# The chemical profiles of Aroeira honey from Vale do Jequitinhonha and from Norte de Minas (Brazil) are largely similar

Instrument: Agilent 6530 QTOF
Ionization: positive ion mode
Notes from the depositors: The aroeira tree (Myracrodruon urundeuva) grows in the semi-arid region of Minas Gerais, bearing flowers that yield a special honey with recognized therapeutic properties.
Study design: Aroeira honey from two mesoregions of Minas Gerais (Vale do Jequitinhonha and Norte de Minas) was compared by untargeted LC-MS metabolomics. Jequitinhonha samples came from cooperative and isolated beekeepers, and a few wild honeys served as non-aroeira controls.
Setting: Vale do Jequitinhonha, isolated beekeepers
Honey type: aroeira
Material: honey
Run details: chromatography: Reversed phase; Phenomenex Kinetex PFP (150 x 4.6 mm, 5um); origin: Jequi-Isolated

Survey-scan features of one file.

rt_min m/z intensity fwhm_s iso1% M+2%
2.81 128.986 2.2e3 9 - -
2.81 185.036 2.1e3 6 - -
2.81 229.029 2.0e3 13 - -
2.81 286.093 1.9e3 14 - -
2.81 305.082 1.6e3 4 - -
2.81 241.031 1.5e3 4 - -
2.81 159.022 1.5e3 9 - -
2.81 144.023 1.3e3 6 - -
2.81 175.018 1.3e3 11 - -
2.81 176.033 9.8e2 3 - -
2.82 249.032 2.3e3 7 - -
2.82 133.051 1.5e3 5 - -
2.82 377.104 1.5e3 9 - -
2.82 397.091 1.5e3 5 - -
2.82 168.959 1.4e3 14 - -
2.82 114.062 1.3e3 6 - -
2.82 103.040 1.2e3 9 - -
2.82 102.998 1.0e3 26 - -
2.83 125.071 2.8e3 7 - -
2.83 295.062 2.4e3 5 - -
2.83 171.022 1.8e3 4 - -
2.83 230.055 1.7e3 4 - -
2.83 445.110 1.7e3 6 - -
2.83 176.968 1.6e3 12 - -
2.83 110.013 1.5e3 9 - -
2.83 152.023 1.4e3 4 - -
2.83 627.119 1.3e3 6 - -
2.83 183.048 9.9e2 3 - -
2.83 647.112 9.3e2 6 - -
2.83 138.968 9.0e2 7 - -
2.83 136.991 9.0e2 5 - -
2.83 467.072 8.6e2 4 - -
2.83 274.091 8.6e2 5 - -
2.83 319.101 2.7e3 12 - -
2.83 307.061 2.6e3 9 - -
2.83 325.022 2.1e3 6 - -
2.83 321.116 2.1e3 15 - -
2.83 161.029 1.8e3 12 - -
2.83 417.051 1.7e3 12 - -
2.83 230.104 1.5e3 4 - -
2.83 319.066 1.4e3 4 - -
2.83 142.993 1.2e3 9 - -
2.83 353.304 1.0e3 3 - -
2.83 423.069 9.3e2 8 - -
2.84 396.119 2.8e3 8 - -
2.84 465.068 2.0e3 6 - -
2.84 110.048 1.8e3 6 - -
2.84 301.012 1.5e3 12 - -
2.84 281.572 1.4e3 8 - -
2.84 364.089 1.4e3 3 - -
2.84 114.057 1.3e3 7 - -
2.84 133.049 1.3e3 7 - -
2.84 301.050 1.0e3 5 - -
2.84 317.082 1.0e3 7 - -
2.84 411.092 9.8e2 7 - -
2.84 221.024 9.2e2 10 - -
2.85 241.028 1.3e3 12 - -
2.85 173.008 1.1e3 5 - -
2.86 109.944 1.2e3 2 - -
2.86 319.150 8.7e2 5 - -
2.87 302.087 1.4e3 7 - -
2.87 329.173 1.3e3 6 - -
2.87 361.082 1.3e3 11 - -
2.87 291.067 1.3e3 6 - -
2.87 129.055 1.1e3 9 - -
2.87 129.011 1.1e3 12 - -
2.87 129.072 1.1e3 13 - -
2.87 304.104 9.5e2 3 - -
2.88 120.055 1.9e3 9 - -
2.88 383.079 1.7e3 11 - -
2.88 390.139 1.5e3 5 - -
2.88 161.026 1.3e3 4 - -
2.88 180.977 1.3e3 6 - -
2.88 255.269 1.1e3 2 - -
2.88 453.116 9.9e2 8 - -
2.88 319.142 9.8e2 4 - -
2.89 296.125 3.1e3 10 - -
2.89 305.084 2.6e3 12 - -
2.89 124.040 2.5e3 9 - -
2.89 215.014 1.1e3 18 - -
2.89 499.154 1.1e3 9 - -
2.89 315.159 1.1e3 6 - -
2.89 142.087 2.0e3 10 - -
2.89 159.024 1.6e3 14 - -
2.89 302.083 1.4e3 5 - -
2.89 329.168 1.3e3 7 - -
2.89 160.097 1.3e3 6 - -
2.89 179.069 9.9e2 6 - -
2.89 367.162 8.9e2 8 - -
2.89 407.115 8.7e2 6 - -
2.89 109.102 8.7e2 8 - -
2.90 368.119 1.2e3 5 - -
2.90 205.026 1.2e3 3 - -
2.90 271.044 1.1e3 6 - -
2.91 380.125 3.4e3 14 - -
2.91 333.081 1.4e3 3 - -
2.91 301.016 1.3e3 6 - -
2.91 297.241 1.0e3 5 - -
2.91 250.089 9.6e2 16 - -
2.91 283.038 8.9e2 6 - -
2.92 289.089 2.3e3 14 - -
2.92 212.055 1.5e3 5 - -
2.92 437.127 1.2e3 12 - -
2.92 257.063 1.0e3 4 - -
2.92 313.103 8.8e2 6 - -
2.93 316.995 3.2e3 30 - -
2.93 126.971 1.7e3 15 - -
2.93 143.083 1.7e3 7 - -
2.93 249.040 1.4e3 4 - -
2.93 279.037 1.4e3 3 - -
2.93 289.051 1.4e3 6 - -
2.93 140.984 1.1e3 4 - -
2.93 127.072 1.0e3 17 - -
2.94 130.993 2.3e3 26 - -
2.94 244.118 2.2e3 7 - -
2.94 348.098 2.1e3 13 - -
2.94 272.967 1.7e3 13 - -
2.94 423.109 1.5e3 7 - -
2.94 139.041 1.5e3 4 - -
2.94 525.143 1.0e3 13 - -
2.94 168.065 1.5e3 6 - -
2.94 259.081 1.5e3 11 - -
2.94 140.959 1.4e3 9 - -
2.94 142.991 1.2e3 9 - -
2.95 497.057 3.1e3 17 - -
2.95 280.138 2.3e3 6 - -
2.95 203.095 1.7e3 7 - -
2.95 261.030 1.7e3 4 - -
2.95 479.045 1.6e3 16 - -
2.95 247.079 1.5e3 10 - -
2.95 241.029 1.3e3 11 - -
2.95 180.973 1.2e3 3 - -
2.95 164.989 1.0e3 6 - -
2.95 273.103 1.0e3 4 - -
2.96 205.067 2.7e3 23 - -
2.96 241.944 2.0e3 29 - -
2.96 332.968 1.8e3 19 - -
2.96 252.956 1.7e3 11 - -
2.96 219.047 1.4e3 8 - -
2.96 124.957 1.0e3 7 - -
2.96 288.105 9.2e2 6 - -
2.97 111.046 1.8e3 11 - -
2.97 322.148 1.3e3 9 - -
2.97 589.122 1.2e3 6 - -
2.97 145.104 1.1e3 9 - -
2.97 182.968 1.0e3 7 - -
2.97 353.087 1.0e3 6 - -
2.97 176.967 9.9e2 10 - -
2.97 136.059 9.7e2 4 - -
2.98 126.092 2.8e3 9 - -
2.98 185.040 2.5e3 22 - -
2.98 234.988 1.7e3 4 - -
2.98 126.969 1.3e3 16 - -
2.98 223.065 1.2e3 7 - -
2.98 168.956 9.9e2 7 - -
2.98 304.104 9.7e2 5 - -
2.99 167.032 2.1e3 10 - -
2.99 348.126 1.1e3 3 - -
2.99 180.977 1.0e3 3 - -
2.99 205.030 8.7e2 7 - -
3.00 150.078 1.9e3 6 - -
3.00 417.048 1.1e3 7 - -
3.00 371.316 9.5e2 30 - -
3.00 196.955 9.1e2 5 - -
3.00 122.097 3.1e3 3 - -
3.00 126.056 2.0e3 10 - -
3.00 109.944 1.9e3 2 - -
3.00 273.182 1.5e3 9 - -
3.00 219.050 1.4e3 2 - -
3.00 271.262 1.3e3 5 - -
3.00 392.287 1.1e3 8 - -
3.00 142.948 1.0e3 5 - -
3.00 185.006 8.9e2 4 - -
3.01 459.122 1.6e3 10 - -
3.01 622.256 1.4e3 4 - -
3.01 109.101 1.1e3 3 - -
3.01 129.072 1.1e3 5 - -
3.01 179.069 1.1e3 9 - -
3.01 277.092 1.0e3 8 - -
3.01 171.024 9.8e2 7 - -
3.02 317.086 2.7e3 9 - -
3.02 270.969 2.5e3 3 - -
3.02 302.083 2.1e3 3 - -
3.02 202.107 1.3e3 11 - -
3.02 150.112 1.2e3 11 - -
3.03 382.146 1.5e3 40 - -
3.03 122.968 1.4e3 4 - -
3.04 146.086 3.1e3 6 - -
3.04 219.048 1.8e3 10 - -
3.04 100.956 1.3e3 34 - -
3.04 511.162 1.1e3 17 - -
3.04 441.297 1.0e3 15 - -
3.04 213.087 9.2e2 3 - -
3.05 272.967 1.3e3 4 - -
3.05 415.073 1.3e3 21 - -
3.05 348.104 1.1e3 5 - -
3.05 124.994 1.1e3 8 - -
3.05 451.028 9.7e2 5 - -
3.05 321.053 9.4e2 5 - -
3.05 172.097 2.8e3 8 - -
